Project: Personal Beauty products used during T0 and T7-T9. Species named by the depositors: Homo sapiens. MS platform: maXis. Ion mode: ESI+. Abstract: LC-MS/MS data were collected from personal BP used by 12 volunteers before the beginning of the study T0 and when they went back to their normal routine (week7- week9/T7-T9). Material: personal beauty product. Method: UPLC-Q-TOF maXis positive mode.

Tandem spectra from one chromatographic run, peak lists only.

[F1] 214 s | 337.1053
Strong (20-100%):
95.082 / 254.147 / 281.138 / 337.105
Medium (5-20%):
101.060 / 119.123 / 277.097 / 295.203 / 319.288

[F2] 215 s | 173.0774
Strong (20-100%):
100.073 / 127.069 / 148.973 / 158.037 / 173.076
Medium (5-20%):
119.082 / 131.951 / 154.965

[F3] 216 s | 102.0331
Strong (20-100%):
79.019 / 88.023 / 97.028
Medium (5-20%):
84.963

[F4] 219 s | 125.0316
Strong (20-100%):
84.961 / 89.059 / 125.032

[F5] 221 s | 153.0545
Strong (20-100%):
97.988 / 106.992 / 110.043 / 121.025 / 125.000 / 125.958 / 153.054

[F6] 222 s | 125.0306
Strong (20-100%):
84.041 / 88.950 / 97.008 / 97.099

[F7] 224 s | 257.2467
Strong (20-100%):
84.959 / 178.062 / 190.062 / 194.132 / 200.147 / 237.082 / 239.199 / 241.112 / 257.245
Medium (5-20%):
181.056

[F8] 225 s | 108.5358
Strong (20-100%):
98.511
Medium (5-20%):
91.960
Weak (0-5%):
98.591

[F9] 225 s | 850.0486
Strong (20-100%):
125.032 / 127.031 / 245.936 / 266.842 / 298.917 / 319.938 / 332.961 / 422.911 / 576.984 / 655.983 / 737.029 / 739.292 / 752.207 / 808.006

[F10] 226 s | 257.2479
Strong (20-100%):
89.055 / 101.058 / 131.108 / 133.084 / 143.109 / 182.096 / 192.179 / 231.012 / 233.092 / 235.084 / 238.818 / 239.147 / 257.250

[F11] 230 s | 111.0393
Strong (20-100%):
87.001 / 88.022 / 96.015 / 97.026 / 98.017 / 99.012

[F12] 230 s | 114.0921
Strong (20-100%):
103.509 / 114.092

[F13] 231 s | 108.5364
Strong (20-100%):
87.007 / 89.912 / 95.008 / 96.007 / 100.105

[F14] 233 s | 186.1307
Strong (20-100%):
99.066 / 127.096 / 145.104 / 163.114 / 164.040 / 181.128 / 182.128 / 186.128
Medium (5-20%):
164.122 / 167.874

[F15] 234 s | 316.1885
Strong (20-100%):
149.059 / 316.185
Medium (5-20%):
141.999 / 254.930 / 274.185 / 275.144 / 301.073
Weak (0-5%):
189.052

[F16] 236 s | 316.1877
Strong (20-100%):
149.061 / 150.065 / 183.173 / 241.152 / 244.961 / 255.019 / 272.936 / 275.158 / 297.167 / 303.236 / 316.189
Medium (5-20%):
87.040

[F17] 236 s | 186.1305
Strong (20-100%):
75.024 / 89.937 / 94.125 / 121.067 / 146.030 / 161.982 / 163.114 / 181.126 / 186.128

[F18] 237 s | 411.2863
Strong (20-100%):
118.086
Medium (5-20%):
119.087 / 119.884 / 120.091 / 162.828 / 287.922 / 294.205 / 316.955 / 319.149 / 329.914 / 331.929 / 341.214
Weak (0-5%):
118.153

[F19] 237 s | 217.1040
Strong (20-100%):
83.084 / 157.081 / 174.990 / 176.931 / 177.103 / 186.055 / 200.200 / 212.960 / 215.016 / 217.106
Medium (5-20%):
133.973

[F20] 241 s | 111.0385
Strong (20-100%):
87.005 / 92.055 / 99.011 / 100.127
Medium (5-20%):
100.968

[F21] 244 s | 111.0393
Strong (20-100%):
82.999 / 87.004 / 88.024 / 96.011 / 97.026 / 100.113

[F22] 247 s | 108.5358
Strong (20-100%):
87.003 / 96.009 / 98.016 / 99.863

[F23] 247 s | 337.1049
Strong (20-100%):
151.099 / 158.968 / 169.211 / 171.062 / 237.061 / 243.036 / 245.054 / 279.019 / 279.162 / 317.220 / 318.815 / 319.285 / 337.105
Medium (5-20%):
276.118

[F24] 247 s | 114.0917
Strong (20-100%):
103.505 / 114.091

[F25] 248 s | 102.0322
Strong (20-100%):
79.018 / 88.022 / 97.027

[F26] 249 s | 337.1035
Strong (20-100%):
82.953 / 107.093 / 114.103 / 134.965 / 182.952 / 184.937 / 239.236 / 280.010 / 290.055 / 296.818 / 327.176 / 332.799 / 335.135 / 337.099

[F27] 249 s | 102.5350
Strong (20-100%):
78.935 / 79.017 / 84.959 / 87.896 / 88.021 / 97.028

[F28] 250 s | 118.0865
Strong (20-100%):
118.085
Medium (5-20%):
88.022

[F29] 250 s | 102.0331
Strong (20-100%):
78.047 / 88.024 / 89.042 / 91.029 / 97.034

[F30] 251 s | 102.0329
Strong (20-100%):
79.016 / 88.022 / 89.025 / 97.029 / 100.028 / 102.032

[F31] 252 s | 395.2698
Strong (20-100%):
118.086 / 229.076 / 281.239
Medium (5-20%):
151.026 / 167.113 / 257.135 / 265.979 / 278.193 / 303.687 / 304.175 / 337.168 / 337.676 / 356.065 / 393.231

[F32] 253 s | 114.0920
Strong (20-100%):
102.504 / 114.092

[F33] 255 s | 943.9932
Strong (20-100%):
125.029 / 409.094 / 858.989 / 943.992
Medium (5-20%):
374.248 / 522.835 / 641.553 / 662.870 / 677.983 / 691.801 / 734.597 / 738.077 / 807.374 / 811.780

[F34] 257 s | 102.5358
Strong (20-100%):
79.015 / 88.023 / 95.107 / 97.028
Medium (5-20%):
100.026 / 101.016

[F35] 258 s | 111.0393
Strong (20-100%):
87.005 / 88.022 / 97.028 / 99.011 / 102.038

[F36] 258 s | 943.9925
Strong (20-100%):
580.318 / 943.996
Medium (5-20%):
246.145 / 330.893 / 526.154 / 560.990 / 576.107 / 612.966 / 633.116 / 639.058 / 667.469 / 788.712 / 854.782 / 900.253

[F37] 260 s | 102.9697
Strong (20-100%):
81.522 / 88.024 / 90.526 / 91.189 / 97.530 / 99.535

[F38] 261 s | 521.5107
Strong (20-100%):
109.073 / 220.980 / 232.931 / 302.146 / 384.941 / 405.126 / 414.264 / 441.132 / 498.500 / 506.983 / 507.489 / 507.996 / 510.173 / 519.042

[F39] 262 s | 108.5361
Strong (20-100%):
87.002 / 99.123 / 101.112
Medium (5-20%):
87.059 / 90.086 / 90.120 / 99.099

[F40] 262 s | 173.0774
Strong (20-100%):
112.954 / 128.014 / 136.958 / 145.040 / 149.938 / 173.077

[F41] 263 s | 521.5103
Strong (20-100%):
229.925 / 328.918 / 342.839 / 376.925 / 418.804 / 441.851 / 493.485 / 495.266 / 496.143 / 498.510 / 503.690 / 507.499 / 510.005 / 517.498

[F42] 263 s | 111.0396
Strong (20-100%):
87.005 / 88.022 / 90.003 / 95.910 / 96.012 / 97.028 / 98.006 / 99.016 / 100.010

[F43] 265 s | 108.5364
Strong (20-100%):
87.003 / 96.011 / 105.076
Medium (5-20%):
91.085

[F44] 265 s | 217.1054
Strong (20-100%):
158.963 / 194.942 / 201.124 / 203.258 / 217.105
Medium (5-20%):
151.151 / 181.126 / 183.133 / 184.124 / 188.856

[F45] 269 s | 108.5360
Strong (20-100%):
87.002 / 87.107 / 90.950 / 96.005 / 98.015
Medium (5-20%):
98.927

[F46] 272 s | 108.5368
Strong (20-100%):
97.515 / 98.513 / 106.538
Medium (5-20%):
98.755

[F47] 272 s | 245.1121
Strong (20-100%):
113.062 / 122.110 / 182.028 / 189.047 / 195.136 / 211.130 / 218.114 / 229.147 / 235.029 / 245.115
Medium (5-20%):
185.075

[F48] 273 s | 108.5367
Strong (20-100%):
87.005 / 90.948 / 95.997 / 97.919 / 98.014
Medium (5-20%):
81.004

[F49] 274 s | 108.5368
Strong (20-100%):
86.007 / 90.948 / 96.009 / 98.012 / 105.046

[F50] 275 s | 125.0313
Strong (20-100%):
89.939 / 97.097 / 108.050 / 125.034

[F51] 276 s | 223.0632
Strong (20-100%):
223.067
Medium (5-20%):
140.067 / 159.969 / 162.002 / 171.034 / 177.024 / 181.051 / 195.125 / 200.994
Weak (0-5%):
154.043 / 207.031

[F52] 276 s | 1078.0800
Strong (20-100%):
154.092 / 156.125 / 157.083 / 157.116 / 158.084 / 195.047 / 789.941 / 861.724 / 974.052
Medium (5-20%):
155.094 / 397.049 / 467.757 / 901.816 / 907.808

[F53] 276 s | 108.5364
Strong (20-100%):
97.517 / 98.513

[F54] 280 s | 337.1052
Strong (20-100%):
89.059 / 125.043 / 151.102 / 212.200 / 227.184 / 234.944 / 235.045 / 247.135 / 319.281 / 330.926 / 331.219 / 337.105
Medium (5-20%):
291.153 / 297.901

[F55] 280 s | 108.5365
Strong (20-100%):
86.005 / 87.003 / 88.056 / 97.022

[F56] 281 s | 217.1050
Strong (20-100%):
168.037 / 175.111 / 193.012 / 203.760 / 206.091 / 217.105
Medium (5-20%):
163.077 / 176.976

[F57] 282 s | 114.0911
Strong (20-100%):
100.018 / 114.092

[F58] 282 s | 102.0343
Strong (20-100%):
88.026 / 97.009 / 99.956 / 100.040
Medium (5-20%):
78.010

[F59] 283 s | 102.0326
Strong (20-100%):
79.018 / 88.023 / 96.116 / 97.029
Medium (5-20%):
88.061
Weak (0-5%):
88.116

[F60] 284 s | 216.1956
Strong (20-100%):
95.080 / 157.078 / 175.106 / 192.951 / 200.127 / 205.113

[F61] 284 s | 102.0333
Strong (20-100%):
74.902 / 79.020 / 84.964 / 88.023 / 97.028 / 100.032
Medium (5-20%):
88.995

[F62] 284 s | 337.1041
Strong (20-100%):
140.145 / 195.108 / 203.066 / 205.014 / 251.104 / 280.892 / 319.277 / 319.721 / 320.269 / 335.156 / 337.108
Medium (5-20%):
217.049 / 321.159 / 335.327

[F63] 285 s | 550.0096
Strong (20-100%):
131.974 / 277.934 / 352.207 / 416.943 / 444.215 / 446.288 / 451.101 / 470.974 / 519.504 / 526.999 / 528.167 / 536.985 / 538.506 / 540.496

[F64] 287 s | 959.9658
Strong (20-100%):
140.065 / 156.041 / 249.111 / 249.148 / 262.221 / 365.272 / 396.823 / 428.194 / 455.549 / 713.007 / 832.890 / 889.103 / 958.004 / 959.962

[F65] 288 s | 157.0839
Strong (20-100%):
93.069 / 101.950 / 102.086 / 117.002 / 138.063 / 157.086
Medium (5-20%):
138.147

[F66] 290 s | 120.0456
Strong (20-100%):
84.957 / 102.970 / 108.021

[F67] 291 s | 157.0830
Strong (20-100%):
139.081 / 157.085
Medium (5-20%):
140.878

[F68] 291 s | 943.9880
Strong (20-100%):
132.990 / 148.034 / 591.477 / 701.081 / 832.844 / 943.989
Medium (5-20%):
260.987 / 441.379 / 487.120 / 721.573 / 749.146 / 819.024 / 909.863 / 940.947

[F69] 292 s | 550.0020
Strong (20-100%):
115.957 / 140.996 / 187.005 / 207.060 / 219.122 / 351.972 / 446.111 / 519.001 / 526.997 / 527.482 / 527.519 / 528.006 / 531.507 / 539.517

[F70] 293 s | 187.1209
Strong (20-100%):
169.085 / 187.120
Medium (5-20%):
95.053 / 162.005

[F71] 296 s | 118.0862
Strong (20-100%):
86.994 / 118.085

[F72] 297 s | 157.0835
Strong (20-100%):
96.970

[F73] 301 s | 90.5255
Strong (20-100%):
79.014 / 88.022

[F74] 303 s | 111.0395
Strong (20-100%):
87.004 / 88.024 / 90.007 / 96.012 / 97.024 / 99.012
Medium (5-20%):
91.028 / 104.909

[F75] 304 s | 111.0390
Strong (20-100%):
87.013 / 91.028 / 99.010 / 99.078 / 109.059 / 111.040

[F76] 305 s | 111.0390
Strong (20-100%):
79.015 / 82.024 / 86.977 / 87.003 / 88.027 / 96.008 / 97.030 / 99.011 / 102.032
Medium (5-20%):
96.028 / 98.002

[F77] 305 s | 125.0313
Strong (20-100%):
101.032 / 125.029

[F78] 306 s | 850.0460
Strong (20-100%):
238.962 / 245.939 / 261.167 / 325.090 / 478.937 / 563.958 / 579.121 / 579.696 / 615.977 / 635.966 / 771.009 / 792.362 / 808.004 / 850.050

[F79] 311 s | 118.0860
Strong (20-100%):
96.007 / 118.088
Weak (0-5%):
87.830

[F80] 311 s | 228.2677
Strong (20-100%):
228.268
Medium (5-20%):
82.025 / 109.050 / 151.038 / 186.079 / 211.202
Weak (0-5%):
151.921 / 192.145

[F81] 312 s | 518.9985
Strong (20-100%):
187.939 / 232.925 / 248.916 / 286.965 / 335.946 / 375.896 / 387.908 / 395.485 / 413.900 / 481.176 / 498.493 / 507.485 / 510.499 / 516.884

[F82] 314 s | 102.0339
Strong (20-100%):
79.018 / 88.022 / 97.028

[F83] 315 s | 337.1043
Strong (20-100%):
124.093 / 210.911 / 220.023 / 225.145 / 227.128 / 232.989 / 243.041 / 273.012 / 275.158 / 295.166 / 296.137 / 325.248 / 331.216 / 337.108

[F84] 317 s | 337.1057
Strong (20-100%):
151.173 / 162.008 / 168.106 / 175.999 / 233.925 / 264.965 / 272.008 / 272.100 / 278.111 / 279.069 / 307.046 / 319.287 / 335.248 / 337.106

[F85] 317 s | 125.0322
Strong (20-100%):
90.018 / 125.036

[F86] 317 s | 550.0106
Strong (20-100%):
140.991 / 159.005 / 175.030 / 215.054 / 331.214 / 350.844 / 387.822 / 516.880 / 526.970 / 527.004 / 527.994 / 531.513 / 541.510 / 544.832

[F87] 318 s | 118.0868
Strong (20-100%):
118.088
Medium (5-20%):
99.944
Weak (0-5%):
95.840

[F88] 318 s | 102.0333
Strong (20-100%):
79.016 / 87.952 / 88.023 / 97.030
Medium (5-20%):
79.060 / 100.028

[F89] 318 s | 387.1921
Strong (20-100%):
101.056 / 175.013 / 176.014 / 187.038 / 221.906 / 231.079 / 238.984 / 275.071 / 277.051 / 295.197 / 331.132 / 332.123 / 367.164 / 387.192

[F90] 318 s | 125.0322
Strong (20-100%):
106.939

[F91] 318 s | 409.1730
Strong (20-100%):
141.050 / 163.151 / 171.039 / 272.986 / 313.193 / 331.212 / 339.963 / 342.243 / 355.113 / 360.245 / 373.176 / 375.203 / 407.259
